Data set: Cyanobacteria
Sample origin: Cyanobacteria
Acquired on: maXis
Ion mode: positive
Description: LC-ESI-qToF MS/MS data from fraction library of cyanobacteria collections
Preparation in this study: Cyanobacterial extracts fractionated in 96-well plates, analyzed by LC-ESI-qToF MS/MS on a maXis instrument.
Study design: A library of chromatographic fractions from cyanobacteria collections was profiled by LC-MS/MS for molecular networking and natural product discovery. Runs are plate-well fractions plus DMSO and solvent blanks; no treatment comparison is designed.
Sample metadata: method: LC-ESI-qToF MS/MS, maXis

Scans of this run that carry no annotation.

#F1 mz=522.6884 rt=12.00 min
90.9763 24%
134.9995 26%
217.1187 24%
226.2595 22%
226.9545 61%
268.3014 24%
271.3259 35%
320.8586 33%
341.2102 22%
362.9306 24%
383.1647 22%
430.9240 24%
431.9160 22%
464.5280 46%
504.3152 22%
519.5693 31%
520.5761 100%
520.9796 25%

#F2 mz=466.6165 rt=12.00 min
129.9830 34%
158.9646 35%
192.9417 39%
217.8760 31%
242.2833 32%
265.9649 68%
271.1503 42%
273.1728 30%
285.1390 40%
328.8800 31%
329.2483 31%
347.0468 31%
357.1516 32%
420.4741 39%
460.1738 31%
463.7740 100%
464.5238 58%
465.0577 37%

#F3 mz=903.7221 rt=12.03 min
226.9525 100%
294.9402 15%
362.9233 35%
430.9132 21%
498.8954 16%
549.2531 13%
559.2338 38%
564.2674 13%
591.2593 72%
592.2643 32%
593.2522 16%
623.2885 19%
624.2900 14%
702.8595 35%
823.5062 13%
824.5080 17%
883.5369 20%
901.5496 56%

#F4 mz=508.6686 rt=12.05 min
243.2799 58%
256.2614 78%
257.3029 65%
259.2143 63%
284.2917 100%
284.3487 71%
306.8832 62%
313.3456 54%
366.4088 67%
425.1703 56%
436.8792 61%
463.2595 58%
464.5142 66%
468.2932 65%
471.7318 65%
499.8184 80%
506.5331 77%
506.5696 73%

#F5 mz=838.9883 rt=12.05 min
158.9641 23%
162.1311 8%
181.2026 8%
226.9511 100%
227.9530 12%
228.9518 16%
291.1888 18%
362.9239 17%
430.9137 22%
498.9013 25%
566.8929 34%
585.4526 17%
631.4666 11%
634.8696 24%
702.8613 32%
704.8448 10%
770.8613 10%
837.0789 8%

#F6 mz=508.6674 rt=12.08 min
110.8960 24%
174.0474 29%
186.1821 26%
226.9511 68%
256.2611 95%
270.3108 25%
283.3502 30%
284.2943 100%
347.6954 26%
371.1643 47%
381.1901 32%
385.2354 27%
407.1829 25%
437.2463 27%
457.4491 26%
505.2981 30%
506.2173 25%
506.5406 44%

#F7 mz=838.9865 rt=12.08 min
47.0746 7%
158.9620 12%
226.9507 100%
265.9641 7%
291.1961 9%
362.9269 26%
430.9145 19%
439.5172 7%
498.9021 20%
566.8907 30%
595.3543 8%
634.8748 26%
702.8633 23%
703.8667 8%
704.8588 7%
706.6438 12%
770.8526 9%
801.5937 7%

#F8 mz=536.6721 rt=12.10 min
129.9892 36%
163.0038 45%
172.1720 36%
226.9474 38%
254.2842 38%
256.2663 35%
265.9554 48%
273.2570 36%
284.2914 100%
312.3386 44%
407.8243 43%
471.3165 37%
490.9106 36%
515.3622 43%
533.5387 64%
534.3646 44%
534.4540 49%
534.5807 75%

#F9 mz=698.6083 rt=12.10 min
158.9632 30%
219.0994 9%
226.9518 100%
294.9471 14%
311.2852 19%
339.1860 8%
349.1876 10%
362.9259 12%
370.2584 9%
430.9146 50%
439.1570 10%
566.8884 32%
631.4544 16%
632.4707 10%
634.8901 12%
651.5266 12%
665.4131 8%
696.6275 32%

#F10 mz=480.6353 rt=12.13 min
106.9453 75%
139.1084 66%
168.8870 64%
232.1241 61%
243.2919 76%
254.2797 55%
255.2751 60%
256.2713 82%
361.1322 69%
365.4070 69%
434.3448 66%
442.2985 100%
447.0637 64%
457.2260 69%
477.4799 73%
478.4327 57%
478.4676 57%
478.5190 60%

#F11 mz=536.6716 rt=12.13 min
158.9598 25%
256.2666 39%
267.2892 26%
268.2940 28%
282.3183 29%
284.2914 100%
284.3315 28%
401.9496 24%
402.9420 37%
439.4612 37%
471.7915 28%
492.5608 31%
495.5732 25%
496.3000 33%
516.4513 25%
533.3297 28%
534.3229 26%
534.5505 28%

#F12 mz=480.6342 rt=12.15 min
188.1118 51%
219.0869 68%
228.2265 60%
229.8529 52%
254.2875 62%
256.3034 49%
277.1859 63%
315.1517 100%
371.1552 52%
404.3355 53%
405.0722 66%
413.0301 45%
415.2488 62%
438.4730 75%
441.2882 82%
477.4760 62%
478.4882 56%
478.5317 78%

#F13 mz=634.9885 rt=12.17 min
158.9610 52%
226.9507 100%
298.0064 7%
298.0683 6%
324.6630 6%
362.9272 90%
364.9348 7%
430.9148 53%
431.9187 6%
438.9662 6%
498.9039 22%
553.5765 6%
566.8882 12%
569.3226 6%
593.6118 11%
598.4111 6%
633.4144 23%
633.4793 9%

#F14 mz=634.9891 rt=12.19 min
142.9397 8%
158.9635 44%
226.9510 100%
227.9555 11%
294.9390 15%
343.9240 6%
362.9277 98%
363.9288 12%
380.1818 6%
430.9162 68%
431.9163 7%
482.5278 11%
498.8984 13%
566.8932 9%
569.3065 7%
598.3781 6%
631.4458 8%
633.4177 17%

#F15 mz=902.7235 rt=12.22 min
227.0051 100%
295.0125 13%
353.0002 14%
363.0063 27%
431.0238 16%
531.3555 21%
559.3524 13%
563.4102 13%
567.0237 16%
591.3896 18%
592.4015 22%
623.4214 15%
635.0356 22%
703.0224 19%
771.0282 18%
823.7266 21%
839.0451 15%
883.7510 24%

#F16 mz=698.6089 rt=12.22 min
159.0009 10%
177.1584 10%
219.1489 8%
227.0039 100%
227.0733 8%
289.2870 9%
290.3543 11%
299.3321 8%
363.0150 14%
431.0172 30%
499.0177 20%
501.3528 9%
555.0095 10%
567.0217 30%
631.6191 9%
635.0278 14%
651.6777 9%
696.7888 15%

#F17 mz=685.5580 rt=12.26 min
227.0592 67%
683.7582 100%

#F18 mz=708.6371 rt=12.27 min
227.0573 12%
244.0586 10%
439.4119 20%
440.4126 12%
494.7999 8%
495.5006 100%
496.5110 34%
507.3851 10%
551.5904 70%
552.5959 23%
607.6808 18%
608.6831 9%
663.7692 62%
664.7735 39%
665.7829 17%
666.8069 14%
705.8138 16%
706.1272 10%

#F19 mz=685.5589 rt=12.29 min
683.7724 100%

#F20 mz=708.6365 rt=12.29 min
243.0423 4%
383.3288 6%
384.3307 4%
439.4176 21%
440.4202 10%
495.5075 100%
496.5119 29%
497.5133 7%
551.5996 46%
552.6002 16%
553.6034 6%
554.6133 3%
607.6872 16%
608.6893 5%
609.6931 3%
663.7795 60%
664.7864 33%
665.7865 8%

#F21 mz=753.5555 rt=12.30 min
94.1095 12%
98.0786 7%
147.1503 7%
156.0363 7%
163.1348 6%
227.0645 8%
419.9525 6%
431.1172 8%
460.2185 6%
619.8402 7%
685.7691 100%
686.7741 84%
687.7759 16%
709.7250 33%
710.7292 7%
711.7297 31%
712.7305 20%
713.7440 8%

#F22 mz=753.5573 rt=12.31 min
94.0946 9%
159.0025 7%
227.0043 16%
269.1621 4%
549.0164 4%
685.6060 100%
686.5012 5%
686.6082 49%
687.6088 11%
688.6481 4%
689.5814 4%
695.5159 5%
709.5526 17%
710.5567 15%
711.5542 9%
712.5598 4%
751.7166 4%
751.7886 6%

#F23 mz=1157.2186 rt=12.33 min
159.0046 6%
227.0093 29%
363.0158 13%
421.0138 6%
431.0157 15%
444.9283 5%
492.6614 5%
494.6873 100%
495.6931 46%
496.6965 12%
497.4801 5%
499.0213 26%
612.3459 6%
685.6054 8%
703.0245 7%
722.7899 5%
851.0093 6%
1055.0039 5%

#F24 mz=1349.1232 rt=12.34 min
226.9511 4%
404.9161 3%
430.9315 8%
431.9262 4%
566.8788 6%
598.6058 4%
669.1561 3%
685.1006 3%
685.2361 3%
685.4327 100%
686.3253 3%
686.4406 47%
687.4498 19%
689.3003 4%
1016.2997 4%
1218.8881 3%
1262.7139 3%
1304.8683 3%

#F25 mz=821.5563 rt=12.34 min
156.1910 7%
157.0791 6%
157.1724 7%
158.9603 7%
161.1072 11%
162.1225 10%
163.1187 9%
215.1021 8%
226.9508 11%
352.8919 6%
362.9693 9%
432.8991 6%
473.2890 7%
498.8977 9%
685.4351 100%
686.4406 49%
687.4486 17%
818.7094 9%

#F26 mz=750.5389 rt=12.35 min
226.9531 6%
362.9290 5%
419.2406 5%
430.9138 5%
495.2523 6%
495.2948 5%
685.4359 100%
686.4388 68%
687.4274 10%
693.3474 10%
694.3411 6%
709.3820 67%
710.3845 56%
711.1436 5%
711.3810 38%
712.3799 15%
713.3864 6%
746.8436 10%

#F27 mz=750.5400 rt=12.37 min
214.2004 4%
227.0050 8%
272.7607 4%
420.3493 4%
495.3885 4%
685.6023 56%
686.6035 24%
693.5177 11%
694.5278 7%
695.5216 6%
709.5504 100%
710.5529 61%
711.5518 63%
712.5514 21%
713.5597 13%
713.8015 6%
747.0164 5%
748.0233 11%

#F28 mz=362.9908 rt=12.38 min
122.1278 5%
145.1523 5%
158.9767 5%
159.0007 84%
159.0746 5%
199.9810 5%
227.0053 100%
228.0119 5%
229.0096 4%
295.2044 5%
315.2128 5%
320.0049 6%
360.3119 4%
360.3683 5%
361.1886 5%
361.2321 13%
361.2928 5%
361.3202 10%

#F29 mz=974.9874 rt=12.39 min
159.0009 9%
227.0042 100%
263.1846 9%
309.0627 9%
309.2094 9%
334.2560 9%
363.0130 27%
374.9884 10%
431.0151 42%
499.0216 19%
551.4649 10%
567.0226 22%
685.5864 10%
703.0358 26%
768.6225 9%
839.0482 17%
840.0208 13%
972.0044 10%

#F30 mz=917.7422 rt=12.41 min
226.9488 10%
257.1020 7%
547.2358 6%
551.2648 100%
552.2689 78%
553.2724 30%
564.2324 7%
578.2646 6%
579.2547 17%
580.2645 12%
607.2535 18%
639.2809 38%
640.2834 21%
830.5714 23%
831.5694 13%
886.5560 8%
913.6840 8%
914.6972 6%

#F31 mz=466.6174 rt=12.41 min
129.9823 37%
158.1242 54%
226.9478 41%
242.2849 100%
243.2837 46%
254.2776 38%
265.9707 53%
287.0864 38%
337.9225 52%
350.8181 48%
362.9220 43%
376.0746 49%
383.9186 45%
386.1875 40%
430.9049 41%
463.3571 37%
464.5027 62%
464.5359 41%

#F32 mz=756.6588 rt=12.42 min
209.0477 10%
226.9516 11%
280.9789 6%
308.0482 7%
430.9144 6%
624.8662 10%
685.4357 16%
686.4319 15%
710.3800 8%
711.3834 47%
712.3842 100%
713.3806 53%
714.3797 13%
744.7418 8%
753.4139 9%
754.0687 10%
754.4233 9%
754.5637 8%

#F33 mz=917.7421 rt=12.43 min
158.9635 5%
226.9527 10%
242.9221 5%
257.0989 11%
430.9089 4%
551.2639 100%
552.2690 56%
553.2700 16%
554.2764 7%
563.2294 5%
579.2552 9%
580.2488 6%
607.2527 12%
608.2629 5%
639.2813 32%
640.2822 7%
830.5645 13%
831.5618 10%

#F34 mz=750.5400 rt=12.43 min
226.9517 3%
653.3183 3%
685.4474 4%
693.3421 7%
694.3518 3%
695.3564 2%
709.3808 100%
710.3845 48%
711.3811 53%
712.3803 20%
713.3904 7%
746.8394 3%

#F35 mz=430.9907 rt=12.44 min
158.9628 23%
225.9981 5%
226.9521 100%
227.9559 6%
228.9541 8%
228.9757 5%
244.9588 6%
261.0598 7%
294.9432 12%
295.1065 6%
309.2898 5%
320.8654 6%
365.1314 6%
399.7108 5%
428.7764 5%
429.2394 5%
429.2829 5%
429.3164 12%

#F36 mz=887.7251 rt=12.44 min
226.9503 29%
430.9098 14%
475.2152 11%
531.2365 31%
532.2428 13%
548.2407 16%
549.2479 33%
550.2523 15%
559.2260 11%
576.2392 15%
577.2494 11%
591.2592 46%
592.2603 28%
608.2659 36%
609.2668 100%
610.2735 51%
612.2714 11%
885.6673 10%

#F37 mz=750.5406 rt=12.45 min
693.3494 3%
709.3810 100%
710.3856 40%
711.3812 39%
712.3829 16%
713.3908 4%

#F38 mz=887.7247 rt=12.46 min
226.9484 22%
362.9364 16%
430.9203 12%
515.2469 12%
521.2230 11%
531.2335 32%
536.2405 17%
548.2432 21%
549.2477 31%
550.2505 28%
559.2388 29%
591.2599 40%
592.2607 45%
608.2601 59%
609.2720 100%
610.2706 43%
611.2770 17%
612.2829 10%

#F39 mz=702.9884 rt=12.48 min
90.9799 4%
158.9622 28%
226.9523 55%
294.9401 7%
295.9420 4%
362.9265 26%
401.2278 5%
430.9130 100%
431.9203 6%
432.9161 6%
495.2652 6%
498.9026 18%
566.8914 30%
634.8684 5%
663.4464 5%
669.9626 7%
698.9948 5%
701.3973 7%

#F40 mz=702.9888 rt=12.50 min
158.9641 19%
179.0693 4%
226.9007 4%
226.9517 45%
227.9572 6%
295.9359 5%
308.0431 4%
345.1612 5%
362.9282 29%
430.9164 100%
431.9206 12%
498.9065 20%
499.9075 7%
566.8900 27%
634.8823 11%
663.4590 4%
669.9814 4%
701.3986 10%
